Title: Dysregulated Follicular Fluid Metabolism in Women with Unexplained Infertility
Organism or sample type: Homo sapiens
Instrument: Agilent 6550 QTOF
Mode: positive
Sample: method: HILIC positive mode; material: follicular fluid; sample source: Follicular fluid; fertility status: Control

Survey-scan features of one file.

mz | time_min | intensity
225.1308 | 4.62 | 4.1e3
213.1685 | 4.62 | 4.0e3
128.1166 | 4.62 | 3.9e3
253.1070 | 4.62 | 3.9e3
623.3873 | 4.62 | 3.8e3
367.2345 | 4.62 | 3.5e3
209.1739 | 4.62 | 3.3e3
407.1919 | 4.62 | 3.3e3
446.2379 | 4.62 | 3.2e3
348.1545 | 4.62 | 3.1e3
313.2293 | 4.62 | 3.1e3
130.0965 | 4.62 | 3.0e3
566.3239 | 4.62 | 2.9e3
484.2960 | 4.62 | 2.8e3
580.3473 | 4.62 | 2.7e3
333.1798 | 4.62 | 2.7e3
211.1892 | 4.62 | 2.4e3
303.2464 | 4.62 | 2.3e3
403.1963 | 4.62 | 2.3e3
309.1817 | 4.62 | 2.2e3
193.1317 | 4.62 | 2.1e3
186.1206 | 4.62 | 2.0e3
296.3282 | 4.62 | 2.0e3
284.2052 | 4.62 | 1.9e3
338.1668 | 4.62 | 1.8e3
228.1794 | 4.70 | 7.5e3
310.1975 | 4.70 | 7.4e3
311.2111 | 4.70 | 7.1e3
481.3118 | 4.70 | 6.6e3
210.0504 | 4.70 | 5.4e3
568.3420 | 4.70 | 5.4e3
462.2318 | 4.70 | 5.4e3
365.2164 | 4.70 | 5.3e3
422.2383 | 4.70 | 5.0e3
224.0932 | 4.70 | 4.8e3
351.2028 | 4.70 | 4.8e3
308.1611 | 4.70 | 4.6e3
574.3334 | 4.70 | 4.5e3
503.2950 | 4.70 | 4.3e3
476.2492 | 4.70 | 4.2e3
